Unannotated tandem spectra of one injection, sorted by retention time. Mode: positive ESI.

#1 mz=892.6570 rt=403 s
<mz_values>184.0727 185.0661 361.2680 526.3206 526.3392 546.3279 568.5859 608.3571 810.5805 810.6093 832.5442 832.5869 834.5831 834.6039 834.6294 835.6165 836.5952 836.6261 874.6590 874.7020 892.6593</mz_values>
<intensity_values>24 9 6 4 4 12 4 6 56 90 7 9 18 52 14 7 52 11 58 9 100</intensity_values>

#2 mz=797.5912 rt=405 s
<mz_values>184.0726 185.0757 625.5234 749.5153 786.6027 787.6010</mz_values>
<intensity_values>40 5 9 12 100 31</intensity_values>

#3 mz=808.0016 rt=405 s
<mz_values>146.9800 184.0729 185.0751 603.5325 625.5174 749.5095 786.6006 787.6078 788.6057</mz_values>
<intensity_values>7 48 5 16 74 100 59 85 44</intensity_values>

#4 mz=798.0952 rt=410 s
<mz_values>184.0725 185.0754 186.0766 625.5171 626.5184 749.5128 750.5071 786.6008 787.6030 788.6068 798.0909</mz_values>
<intensity_values>100 13 4 6 4 6 5 47 52 10 12</intensity_values>

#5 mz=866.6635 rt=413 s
<mz_values>184.0722 763.4567 806.4968 808.6030 810.5986 866.6589</mz_values>
<intensity_values>14 9 16 10 56 100</intensity_values>

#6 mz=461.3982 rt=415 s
<mz_values>83.0873 111.1207 137.0996 149.0937 163.1149 164.0884 165.0901 175.1080 177.0833 177.0939 177.1237 205.1221 387.3497 401.3374 429.3744 430.3872 431.3770 461.3979</mz_values>
<intensity_values>2 4 3 3 3 3 26 2 5 4 4 9 8 18 56 15 5 100</intensity_values>

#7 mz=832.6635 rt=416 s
<mz_values>184.0723 185.0784 506.3485 506.3714 507.3488 507.3773 528.3462 529.3423 604.5300 604.5520 627.5390 629.5654 630.5448 649.5042 649.5279 690.4702 744.5629 745.5513 747.6017 773.5042 773.6080 774.6055 812.6193 829.9387 832.6715</mz_values>
<intensity_values>31 5 7 6 12 5 13 8 8 10 4 6 4 6 9 5 11 10 5 20 6 100 65 5 86</intensity_values>

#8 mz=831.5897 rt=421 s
<mz_values>184.0725 772.6162 773.6246</mz_values>
<intensity_values>13 7 100</intensity_values>

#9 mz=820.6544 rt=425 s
<mz_values>184.0734 761.5349 762.6002</mz_values>
<intensity_values>72 27 100</intensity_values>

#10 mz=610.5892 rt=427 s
<mz_values>59.0625 264.2654 311.2607 312.2622 313.2681 337.2787 338.2810 339.2779 339.2888 534.4982 534.5240 552.5257 575.4939 593.5035 593.5277 593.5670 610.5878</mz_values>
<intensity_values>13 2 1 1 1 1 2 1 1 1 3 1 10 1 1 1 100</intensity_values>

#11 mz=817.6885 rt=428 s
<mz_values>184.0736 465.3425 634.5982 758.5032 758.5976 758.6367 759.5192 759.5416 759.5919 759.6371 774.5137 789.6017 790.6338 799.6565 810.6017 812.6096</mz_values>
<intensity_values>88 12 5 6 14 5 5 9 9 100 4 5 5 6 4 4</intensity_values>

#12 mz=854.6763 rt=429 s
<mz_values>184.0722 796.6193 854.6718</mz_values>
<intensity_values>10 100 23</intensity_values>

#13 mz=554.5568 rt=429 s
<mz_values>264.2691 265.2715 266.2763 518.5184 536.5311</mz_values>
<intensity_values>18 30 19 6 100</intensity_values>

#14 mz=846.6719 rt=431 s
<mz_values>184.0731 788.6163</mz_values>
<intensity_values>12 100</intensity_values>

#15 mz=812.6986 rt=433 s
<mz_values>124.9995 184.0725 185.0757 794.6619 810.0759</mz_values>
<intensity_values>5 100 31 14 6</intensity_values>

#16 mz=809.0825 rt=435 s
<mz_values>184.0724 624.5741 625.5705 626.5789 668.5701 748.5602 749.5620 750.5681 783.6342 785.6555</mz_values>
<intensity_values>34 7 28 38 6 5 35 100 5 15</intensity_values>

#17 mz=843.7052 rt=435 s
<mz_values>184.0726 785.6516</mz_values>
<intensity_values>21 100</intensity_values>

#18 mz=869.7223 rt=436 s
<mz_values>184.0728 811.6675 869.7195</mz_values>
<intensity_values>15 100 16</intensity_values>

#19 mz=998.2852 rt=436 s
<mz_values>223.0558 266.9926 281.0486 297.0767 341.0197 355.0695 371.0996 415.0416 429.0877 445.1222 503.1096 519.1279 573.4905 579.5297 579.5486 593.1616 606.3168 720.5540 725.1767 814.6148 814.6271 815.6203 834.6855 947.2109 963.2448 981.6129 981.7083 998.2863</mz_values>
<intensity_values>2 1 4 1 4 14 15 1 11 10 6 2 1 2 1 2 2 2 1 1 3 2 1 1 9 1 1 100</intensity_values>

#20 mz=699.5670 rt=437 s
<mz_values>59.0631 184.0677 369.3578 447.2456 477.2956 579.5370 601.4907 601.5203 614.4832 639.4655 639.5085 681.5921 682.6001 699.5709</mz_values>
<intensity_values>7 2 8 5 3 32 1 23 6 4 6 6 12 100</intensity_values>

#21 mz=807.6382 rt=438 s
<mz_values>184.0735 185.0746 579.5396 624.5627 748.5603 749.5676 807.6392</mz_values>
<intensity_values>5 1 1 15 20 1 100</intensity_values>

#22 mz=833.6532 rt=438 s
<mz_values>184.0724 185.0754 605.5528 650.5808 746.5746 774.5776 775.6605 833.6548</mz_values>
<intensity_values>3 1 1 11 1 17 1 100</intensity_values>

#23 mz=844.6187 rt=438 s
<mz_values>184.0728 280.2661 459.2210 639.5731 646.5947 650.5861 661.5379 661.5674 664.6185 664.6534 682.6356 741.4745 757.6057 783.0377 784.5197 784.6717 785.5438 785.5920 786.5978 786.6600 788.6196 795.6463 815.0897 826.6686 827.6293 834.6431 841.9282 844.6281</mz_values>
<intensity_values>6 1 1 1 1 1 1 2 1 1 6 2 1 1 6 1 12 1 13 4 9 1 1 1 1 1 1 100</intensity_values>

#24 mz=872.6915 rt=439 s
<mz_values>184.0721 439.2673 814.6318</mz_values>
<intensity_values>19 5 100</intensity_values>

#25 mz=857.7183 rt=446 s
<mz_values>184.0727 799.6704 857.7206</mz_values>
<intensity_values>16 100 22</intensity_values>

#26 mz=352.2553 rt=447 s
<mz_values>74.0978 88.1137 279.0895 335.2843 352.2507</mz_values>
<intensity_values>100 5 4 14 78</intensity_values>

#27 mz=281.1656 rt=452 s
<mz_values>121.0275 122.0297 149.0219 150.0262 151.0276 206.0893 207.0907 281.1653</mz_values>
<intensity_values>4 4 61 82 100 9 17 26</intensity_values>

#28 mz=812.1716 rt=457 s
<mz_values>184.0717 185.0766 626.5830 627.5410 627.5893 628.5928 629.5953 652.5906 653.6082 750.5691 750.6073 751.5563 751.5908 752.5859 753.5875 776.5789 777.6007 787.6668 788.6721 789.6708 794.6542 809.6523 810.6533 812.1616</mz_values>
<intensity_values>100 6 12 9 16 24 21 10 8 14 5 5 12 36 61 12 20 56 56 9 13 85 88 46</intensity_values>

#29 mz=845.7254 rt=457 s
<mz_values>184.0724 787.6683 845.7197</mz_values>
<intensity_values>16 100 19</intensity_values>

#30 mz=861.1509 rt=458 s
<mz_values>184.0719 652.5862 678.6197 750.5843 751.5880 777.5832 787.6815 788.6846 801.6002 802.6139 802.6722 803.6632 809.6572 810.6349 810.6726 826.5538 830.6395 831.1295 831.1550 831.1943 831.6155 831.6489 835.6534 835.6904 836.6621 847.6494 850.6678 861.1587</mz_values>
<intensity_values>12 12 33 15 8 9 7 9 11 89 39 61 29 13 31 7 29 38 24 7 7 19 21 9 29 6 30 100</intensity_values>

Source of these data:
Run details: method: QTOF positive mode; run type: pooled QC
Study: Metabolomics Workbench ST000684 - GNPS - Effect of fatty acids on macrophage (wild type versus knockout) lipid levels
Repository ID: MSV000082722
